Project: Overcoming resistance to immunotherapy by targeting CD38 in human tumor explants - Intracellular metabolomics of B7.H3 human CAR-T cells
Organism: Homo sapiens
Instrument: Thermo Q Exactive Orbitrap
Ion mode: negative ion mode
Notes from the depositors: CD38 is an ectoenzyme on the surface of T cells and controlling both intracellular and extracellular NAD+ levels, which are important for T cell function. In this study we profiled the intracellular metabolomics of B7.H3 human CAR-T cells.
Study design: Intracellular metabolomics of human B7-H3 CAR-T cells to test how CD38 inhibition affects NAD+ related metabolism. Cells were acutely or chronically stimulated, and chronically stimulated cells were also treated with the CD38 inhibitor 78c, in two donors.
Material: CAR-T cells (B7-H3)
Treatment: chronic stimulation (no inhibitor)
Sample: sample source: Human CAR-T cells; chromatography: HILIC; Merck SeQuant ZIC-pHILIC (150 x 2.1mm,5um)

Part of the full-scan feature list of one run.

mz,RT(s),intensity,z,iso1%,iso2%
983.674,1070,2.9e6,-,-,-
707.772,1070,2.0e6,-,-,-
268.924,1071,1.1e8,1,3,-
347.885,1071,8.3e7,1,6,-
367.881,1071,8.0e7,1,5,-
579.810,1071,1.1e7,1,11,-
202.952,1071,1.1e7,-,-,-
791.741,1071,1.0e7,1,13,-
453.849,1071,8.0e6,1,7,-
96.988,1071,6.2e6,-,-,-
272.921,1071,6.2e6,-,-,-
654.788,1071,5.5e6,-,-,-
480.852,1071,5.4e6,-,-,-
754.085,1071,3.6e6,-,-,-
864.720,1071,2.6e6,-,-,-
970.684,1071,2.5e6,-,-,-
760.755,1071,1.9e6,-,-,-
400.867,1072,2.3e8,-,-,-
824.727,1072,3.6e7,1,11,4
546.823,1072,3.3e7,1,7,4
718.762,1072,2.8e7,1,9,-
665.779,1072,2.1e7,1,11,-
685.777,1072,2.0e7,1,12,-
632.793,1072,2.0e7,1,10,-
930.691,1072,1.8e7,1,14,-
738.758,1072,1.5e7,1,12,-
771.746,1072,1.4e7,1,12,-
844.725,1072,6.9e6,-,-,-
877.710,1072,5.8e6,1,24,-
789.406,1072,4.7e6,-,-,-
613.800,1072,4.7e6,1,38,-
802.739,1072,4.4e6,-,-,-
507.834,1072,3.3e6,-,-,-
633.295,1072,3.1e6,2,64,-
296.907,1072,2.1e6,-,-,-
792.243,1072,1.9e6,2,70,-
162.960,1073,2.7e8,1,1,-
228.931,1073,2.6e8,1,2,2
334.896,1073,1.9e8,1,4,-
294.903,1073,1.2e8,-,-,-
440.860,1073,8.3e7,1,6,3
122.967,1073,6.6e7,-,-,-
312.914,1073,2.5e7,-,-,-
368.383,1073,7.2e6,2,57,-
897.706,1073,6.5e6,-,-,-
908.708,1073,5.6e6,1,15,-
719.264,1073,4.0e6,2,65,-
666.281,1073,3.5e6,-,-,-
767.415,1073,3.4e6,-,-,-
732.093,1073,3.3e6,-,-,-
772.247,1073,3.2e6,2,52,-
873.381,1073,2.8e6,-,-,-
739.260,1073,2.6e6,-,-,-
184.967,1074,2.5e7,-,-,-
140.978,1074,2.0e7,-,-,-
94.980,1074,1.1e7,-,-,-
401.369,1074,7.4e6,-,-,-
652.790,1074,5.2e6,-,-,-
860.049,1074,2.8e6,-,-,-
277.924,1074,1.9e6,-,-,-
683.441,1075,3.7e6,-,-,-
838.060,1075,3.0e6,-,-,-
895.370,1075,2.2e6,-,-,-
408.854,1089,2.6e6,1,10,-
355.872,1090,2.1e6,1,10,-
416.841,1091,6.9e6,1,5,6
456.834,1091,3.6e6,-,-,-
522.805,1091,2.0e6,1,8,-
310.877,1093,9.4e6,1,3,6
350.870,1093,7.6e6,-,-,-
244.905,1094,1.3e7,1,2,7
94.980,1095,1.1e7,-,-,-
178.934,1095,8.5e6,1,1,7
204.913,1096,1.2e7,1,3,7
138.941,1096,3.7e6,-,-,-
182.931,1096,3.3e6,-,-,-
326.851,1097,3.0e6,1,4,13
366.844,1097,2.3e6,1,4,12
432.815,1097,2.2e6,1,7,13
260.879,1098,3.4e6,1,2,16
95.985,1098,2.2e6,-,-,-
220.887,1100,4.4e6,1,3,14
139.975,1100,3.1e6,-,-,-
116.959,1102,7.9e6,1,1,8
95.986,1102,2.1e6,-,-,-
160.949,1103,3.3e6,-,-,-
94.980,1109,1.1e7,-,-,-
100.985,1118,4.0e6,-,-,-
94.981,1120,1.1e7,-,-,-
94.980,1136,1.4e7,-,-,-
122.967,1136,3.1e6,-,-,-
188.939,1136,2.1e6,-,-,-
184.968,1136,1.9e6,-,-,-
94.980,1167,1.1e7,-,-,-
94.980,1190,1.2e7,-,-,-
